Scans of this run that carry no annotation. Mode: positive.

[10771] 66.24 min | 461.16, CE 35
# Peak m/z  norm. int.
323.20  1000
291.02  298
161.00  46
443.09  32
136.91  19
398.19  15
425.27  15
397.19  10

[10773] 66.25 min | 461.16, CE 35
# Peak m/z  norm. int.
324.16  1000
292.10  367
323.17  348
291.16  185
444.29  134
161.07  108
398.76  74
399.38  62
297.12  61
345.22  56
416.12  50
367.34  40
136.98  38
421.84  36
403.50  35
419.50  34
417.14  34
283.15  33
391.57  32
442.37  31
162.04  28
227.03  27

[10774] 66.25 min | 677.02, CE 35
# Peak m/z  norm. int.
659.05  1000
464.24  358
630.98  309
615.31  290
574.62  280
353.27  275
379.17  262
660.01  236
637.06  228
601.36  219
586.74  200
197.12  162
447.21  143
643.54  129
641.52  124
476.07  122
395.14  122
632.49  110
458.04  110
633.23  107
329.25  91
237.10  83

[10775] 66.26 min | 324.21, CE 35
# Peak m/z  norm. int.
268.10  1000
292.12  109
162.05  43
160.97  38
212.09  33
296.16  14

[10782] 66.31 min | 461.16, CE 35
# Peak m/z  norm. int.
324.14  1000
323.09  320
292.18  268
291.25  72
444.17  59
137.00  34
161.01  34
338.45  31
161.82  30
443.32  27
426.33  26
398.08  25
448.38  22
430.31  16
343.38  14
403.19  12
381.32  10
281.10  10
199.19  10
399.22  10

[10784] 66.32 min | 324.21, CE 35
# Peak m/z  norm. int.
268.10  1000
292.11  96
160.93  36
212.07  35
162.04  31
306.14  14
296.13  11

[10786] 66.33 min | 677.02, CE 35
# Peak m/z  norm. int.
447.68  1000
488.35  968
658.44  899
668.42  874
198.90  817
329.11  583
444.07  560
615.19  485
581.40  474
389.45  473
660.34  429
427.73  417
511.36  411
397.02  396
209.30  381
589.20  380
231.24  362
366.10  351
638.89  346
437.29  345
479.11  333
286.23  333

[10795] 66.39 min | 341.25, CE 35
# Peak m/z  norm. int.
323.20  1000
160.95  153
309.21  146
247.12  65
271.16  46
120.92  35
305.26  31
291.15  31
135.01  29
136.97  27
163.03  26
109.02  25
187.07  24
313.20  23
245.14  20
217.09  17
299.23  16
341.03  15
149.09  15
285.15  14
283.06  14
311.27  14

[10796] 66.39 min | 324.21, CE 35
# Peak m/z  norm. int.
268.18  1000
292.15  67
212.05  38
162.01  27
160.96  24
305.95  14

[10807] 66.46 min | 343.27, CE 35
# Peak m/z  norm. int.
325.20  1000
240.19  217
307.10  48
268.23  27
269.23  12

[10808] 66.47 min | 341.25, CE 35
# Peak m/z  norm. int.
323.22  1000
271.02  88
160.95  74
309.20  59
305.12  49
247.13  42
217.11  35
136.91  33
135.02  33
311.13  32
291.16  27
121.02  27
189.04  21
122.94  20
245.10  19
149.10  18
109.04  18
164.98  17
187.08  17
231.18  16
299.31  14
313.24  13

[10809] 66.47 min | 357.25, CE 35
# Peak m/z  norm. int.
339.23  1000
321.27  89
245.07  50
297.17  24
263.22  24
283.15  17
315.86  16
255.20  12
198.96  11
241.14  10
303.16  10

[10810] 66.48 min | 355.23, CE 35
# Peak m/z  norm. int.
337.21  1000
313.75  236
136.94  64
323.20  51
267.15  51
243.16  45
331.72  42
163.03  37
319.36  33
297.14  29
295.21  29
308.92  25
255.07  24
253.09  21
187.08  20
338.25  19
327.08  19
301.14  18
231.06  16
261.30  14
273.37  13
225.13  12

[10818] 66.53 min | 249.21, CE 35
# Peak m/z  norm. int.
172.90  1000
114.89  348
231.06  213
116.87  149
100.83  79
174.83  63
193.10  62
132.99  50
202.96  34
213.03  33
189.03  32
220.95  28
207.01  25
191.00  24
134.72  17
204.79  15
163.00  13
152.70  12
136.98  12
176.83  12
183.23  11
110.99  11

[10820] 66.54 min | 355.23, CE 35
# Peak m/z  norm. int.
337.24  1000
313.85  137
137.02  81
323.21  71
243.19  37
319.27  30
261.19  27
163.00  26
327.21  20
309.17  20
221.17  19
313.22  17
225.12  17
120.90  16
177.07  16
295.48  16
281.19  15
324.98  15
147.00  14
267.04  13
185.28  12
240.96  12

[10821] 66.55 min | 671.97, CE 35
# Peak m/z  norm. int.
509.41  1000
347.05  238
510.41  172
653.75  137
544.76  109
583.17  97
555.34  85
501.04  82
447.08  78
611.59  77
297.10  66
654.36  63
421.33  58
610.99  54
405.32  53
643.59  48
609.29  43
615.48  43
621.37  42
502.37  39
655.15  36
379.44  34

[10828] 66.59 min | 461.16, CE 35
# Peak m/z  norm. int.
323.14  1000
291.18  201

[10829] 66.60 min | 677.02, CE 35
# Peak m/z  norm. int.
658.97  1000
418.10  979
387.89  781
526.20  688
657.88  591
630.91  586
563.24  551
383.59  529
453.63  523
591.50  517
489.83  494
558.35  478
617.50  466
340.34  453
370.18  449
390.31  388
590.35  385
660.09  343
528.33  340
518.93  309
429.32  306
504.28  305

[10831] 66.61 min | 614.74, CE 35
# Peak m/z  norm. int.
596.11  1000
443.67  597
523.32  545
597.59  533
371.33  385
552.63  379
482.02  368
314.24  299
526.14  285
534.41  266
502.17  265
596.98  232
436.42  220
324.99  219
574.26  219
454.16  205
578.48  202
349.31  187
379.07  172
397.35  169
422.49  156
281.05  153

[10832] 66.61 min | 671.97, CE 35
# Peak m/z  norm. int.
509.42  1000
510.30  342
347.09  191
653.27  62
421.37  51
475.86  43
563.69  28
469.35  26
613.15  26
633.70  24
585.38  24
649.82  24
560.08  23
367.28  21
628.68  19
581.94  18
425.32  18
654.51  17
445.22  16
539.39  15
536.37  15
612.38  14

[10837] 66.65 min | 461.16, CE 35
# Peak m/z  norm. int.
323.12  1000
291.16  188
443.40  11

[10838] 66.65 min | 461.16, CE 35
# Peak m/z  norm. int.
324.13  1000
323.15  436
292.18  145
291.15  100
444.33  42
399.17  25
430.26  20
432.44  18
374.38  17
264.28  14
308.89  12
388.33  12
443.33  11
404.54  11

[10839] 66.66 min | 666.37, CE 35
# Peak m/z  norm. int.
648.43  1000
325.30  962
630.06  603
233.10  595
469.60  553
451.41  384
486.97  364
621.94  346
585.22  300
473.77  276
545.12  263
382.15  252
651.03  251
647.69  239
631.03  220
307.44  156
631.69  150
287.89  144
525.14  140
366.69  132
473.00  132
311.26  128

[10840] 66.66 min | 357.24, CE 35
# Peak m/z  norm. int.
339.29  1000
321.36  104
245.23  35
229.13  22
225.02  21
263.25  19
303.41  16
315.86  16
269.16  15
123.00  14
282.97  13
195.09  13
208.96  11
311.10  11

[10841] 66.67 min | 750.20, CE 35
# Peak m/z  norm. int.
687.23  1000
713.78  509
712.63  424
568.82  352
732.03  300
733.19  236
706.45  233
456.98  213
696.40  162
369.09  156
687.87  141
321.11  122
381.20  116
313.20  102
602.33  87
657.16  87
665.66  66
690.77  63
455.11  63
498.05  54
483.19  49
511.22  44

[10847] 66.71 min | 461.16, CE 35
# Peak m/z  norm. int.
323.15  1000
291.10  189

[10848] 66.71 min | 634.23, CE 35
# Peak m/z  norm. int.
461.05  1000
323.10  261
446.42  74
587.99  60
616.15  57
615.25  45
597.59  36
433.33  35
512.48  31
284.25  30
472.33  29
599.43  25
301.04  25
361.23  21
187.11  21
485.43  18
457.05  18
288.86  18
333.08  17
501.37  17
577.41  17
182.91  16

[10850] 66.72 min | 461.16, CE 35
# Peak m/z  norm. int.
324.14  1000
323.22  473
292.19  239
291.19  60
443.85  29
444.95  16
432.13  13
399.27  11

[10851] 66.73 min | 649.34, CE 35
# Peak m/z  norm. int.
631.23  1000
640.64  943
636.74  606
595.21  416
401.19  403
528.91  294
437.19  292
295.24  276
616.50  266
228.41  252
449.17  227
427.14  220
452.82  208
534.90  188
252.92  166
384.25  129
504.39  122
266.80  121
603.16  118
461.30  108
255.05  107
489.33  100

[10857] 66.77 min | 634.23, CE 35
# Peak m/z  norm. int.
461.02  1000
323.09  363
588.36  31
291.25  30
499.05  27
571.30  19
361.47  18
385.01  17
617.26  17
462.38  15
228.94  15
616.43  15
552.94  14
230.69  13
336.31  13
560.16  12
578.49  12
527.61  11
569.99  10
596.61  10

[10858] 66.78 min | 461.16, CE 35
# Peak m/z  norm. int.
324.12  1000
323.12  380
292.17  193
291.13  76
444.24  14
399.23  10

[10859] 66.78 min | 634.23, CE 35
# Peak m/z  norm. int.
462.15  1000
324.17  359
461.18  183
617.51  122
323.07  112
291.11  79
589.17  64
287.40  62
325.12  55
616.78  52
608.43  51
605.54  50
505.12  49
523.19  48
487.30  47
613.29  46
467.34  44
402.18  42
389.68  42
599.19  40
600.19  39
267.32  39

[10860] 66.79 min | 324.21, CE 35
# Peak m/z  norm. int.
268.15  1000
292.15  54
211.96  31
264.05  13
306.17  12
291.38  11

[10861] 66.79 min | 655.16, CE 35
# Peak m/z  norm. int.
636.44  1000
517.17  893
637.12  836
597.42  831
601.09  715
535.15  685
619.12  663
377.27  530
596.49  495
581.41  458
493.59  428
655.33  358
523.15  349
433.24  331
642.71  322
595.72  320
553.63  308
584.60  287
281.14  272
506.13  272
362.68  267
475.36  266

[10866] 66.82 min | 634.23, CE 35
# Peak m/z  norm. int.
461.08  1000
323.16  360
616.26  45
291.07  36
518.55  19
606.42  19
599.27  17
587.66  14
617.09  13
486.50  13
537.84  11
615.39  11
337.37  10
354.83  10
495.52  10

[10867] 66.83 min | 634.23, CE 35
# Peak m/z  norm. int.
462.11  1000
460.97  454
324.19  376
323.14  274
292.17  100
545.21  68
547.42  58
180.39  57
616.62  53
284.85  46
617.46  45
514.24  39
470.23  39
287.42  39
561.25  35
210.02  35
424.99  32
389.25  31
487.12  31
484.03  29
272.94  29
413.86  28

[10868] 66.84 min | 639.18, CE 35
# Peak m/z  norm. int.
620.93  1000
501.24  979
483.16  926
471.21  283
609.16  198
377.39  186
337.02  183
439.42  141
579.40  136
346.95  134
595.30  130
451.34  122
346.33  120
459.38  112
297.18  111
300.99  100
295.08  98
551.38  97
605.29  93
607.43  80
463.28  78
339.27  72

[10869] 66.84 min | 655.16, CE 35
# Peak m/z  norm. int.
636.65  1000
345.80  410
637.38  384
545.92  363
596.23  363
509.25  311
591.74  308
517.09  303
579.69  302
487.24  287
495.47  266
597.27  261
440.65  256
293.17  242
452.29  216
305.21  215
475.44  211
595.21  210
467.32  206
484.04  200
615.23  200
634.84  190

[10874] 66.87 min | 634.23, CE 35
# Peak m/z  norm. int.
462.18  1000
323.10  400
324.15  296
460.87  265
617.51  108
357.50  67
621.01  65
291.17  46
599.22  45
615.22  40
526.26  38
431.67  31
260.19  30
592.11  29
209.19  26
576.44  25
540.48  24
401.20  24
310.90  24
340.76  21
399.32  21
339.09  20

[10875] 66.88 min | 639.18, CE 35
# Peak m/z  norm. int.
501.10  1000
471.02  423
483.30  401
610.19  395
609.40  352
347.30  263
377.27  188
451.30  188
621.20  143
577.44  133
593.32  123
605.22  115
579.34  114
437.34  108
310.33  95
624.24  91
349.08  90
229.11  87
620.36  85
459.43  85
536.48  79
550.35  76

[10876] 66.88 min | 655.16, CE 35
# Peak m/z  norm. int.
517.21  1000
637.53  824
636.29  658
404.48  557
312.89  525
493.27  474
495.15  469
467.42  444
419.13  427
375.09  422
457.39  420
511.93  407
377.45  391
595.33  370
523.30  366
619.65  360
525.39  336
282.85  326
639.45  309
443.09  269
625.61  269
624.89  238

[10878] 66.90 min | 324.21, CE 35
# Peak m/z  norm. int.
268.14  1000
292.12  81
212.01  35
264.15  18
305.98  16
309.12  14
291.35  13

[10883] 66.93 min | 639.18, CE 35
# Peak m/z  norm. int.
501.28  1000
483.31  704
609.20  436
620.92  394
330.75  292
471.30  289
621.59  271
521.50  253
630.52  226
251.20  198
419.27  185
447.24  172
335.35  148
459.40  141
325.48  140
377.07  139
468.96  138
612.81  134
579.48  122
592.69  107
541.44  106
313.10  98

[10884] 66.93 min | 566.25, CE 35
# Peak m/z  norm. int.
548.20  1000
373.94  360
244.97  231
330.09  206
491.18  186
312.18  55
247.06  54
419.37  44
388.30  42
289.07  39
226.88  35
271.08  33
437.13  27
198.98  20
418.65  18
522.29  18
169.78  14
242.97  13
505.24  13
375.40  11
316.24  11

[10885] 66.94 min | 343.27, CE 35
# Peak m/z  norm. int.
325.23  1000
307.15  48
240.20  34

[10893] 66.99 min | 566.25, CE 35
# Peak m/z  norm. int.
548.24  1000
373.99  456
330.10  246
245.01  228
491.24  176
547.56  73
247.12  66
312.08  66
419.19  57
226.93  53
437.21  36
259.16  33
169.83  28
522.43  26
445.20  23
270.85  21
243.19  20
388.13  20
289.07  20
255.01  14
436.40  14
355.91  13

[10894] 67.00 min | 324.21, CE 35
# Peak m/z  norm. int.
268.12  1000
292.13  59
212.03  32
306.21  18
309.10  11

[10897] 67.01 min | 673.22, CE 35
# Peak m/z  norm. int.
655.27  1000
654.23  399
544.71  281
278.77  254
595.23  242
527.10  235
309.44  221
641.27  208
453.56  201
581.41  194
636.64  193
511.25  185
218.75  180
588.85  172
528.11  166
432.95  165
469.37  160
465.29  157
583.38  132
493.05  128
617.07  123
369.25  121

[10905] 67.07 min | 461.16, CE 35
# Peak m/z  norm. int.
323.14  1000
291.10  181

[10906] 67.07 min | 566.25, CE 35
# Peak m/z  norm. int.
548.31  1000
374.05  441
245.07  243
330.18  185
491.26  138
289.02  81
419.32  65
437.22  64
388.23  57
247.07  54
169.79  47
311.99  42
522.51  41
227.02  35
259.26  25
270.89  18
530.70  17
199.03  16
549.30  14
385.60  13
445.17  12
418.68  12

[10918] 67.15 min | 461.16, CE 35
# Peak m/z  norm. int.
323.13  1000
291.10  199
429.09  11

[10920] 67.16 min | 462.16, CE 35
# Peak m/z  norm. int.
324.18  1000
323.07  300
292.16  124
291.15  55
399.17  18

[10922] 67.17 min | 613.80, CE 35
# Peak m/z  norm. int.
595.15  1000
593.59  348
520.39  277
482.83  239
583.13  224
484.09  215
577.30  204
389.30  204
407.39  174
305.06  173
441.32  164
314.52  161
265.21  159
495.28  157
555.26  143
309.54  142
285.15  132
572.87  129
230.19  121
515.42  115
207.21  112
383.12  112

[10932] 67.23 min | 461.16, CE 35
# Peak m/z  norm. int.
323.13  1000
291.11  188

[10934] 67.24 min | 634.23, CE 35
# Peak m/z  norm. int.
461.11  1000
323.12  313
291.17  33
439.27  23
615.65  18
598.56  15
508.81  11

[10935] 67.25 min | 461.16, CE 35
# Peak m/z  norm. int.
324.14  1000
323.16  403
292.11  196
291.18  122

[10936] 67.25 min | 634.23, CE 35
# Peak m/z  norm. int.
462.07  1000
324.22  328
617.32  280
323.27  235
461.06  226
465.15  52
291.08  51
616.27  47
515.36  42
341.06  40
448.02  37
503.78  37
547.00  36
355.06  33
572.46  33
577.16  29
462.70  28
444.27  28
497.09  25
397.25  25
367.13  25
207.33  24

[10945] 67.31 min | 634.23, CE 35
# Peak m/z  norm. int.
461.05  1000
323.20  344
291.07  81
616.17  19

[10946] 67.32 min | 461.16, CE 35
# Peak m/z  norm. int.
324.11  1000
323.12  343
292.08  149
291.23  90

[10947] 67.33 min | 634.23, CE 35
# Peak m/z  norm. int.
462.06  1000
461.05  332
324.10  228
323.05  211
599.29  53
577.22  48
220.26  39
617.68  38
291.25  29
247.28  22
546.93  21
597.24  20
586.20  20
571.03  19
292.10  18
505.20  18
184.65  17
491.14  15
259.97  15
538.99  14
264.02  13
371.39  13

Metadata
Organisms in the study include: Daucus carota, Capsicum annuum, Malus pumila, Brassica oleracea var. italica
MS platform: LTQ-FT (Thermo Fisher Scientific)
Run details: organism: Daucus carota; isolate: KDRI2022_SE62_KP003; tissue: root
Dataset: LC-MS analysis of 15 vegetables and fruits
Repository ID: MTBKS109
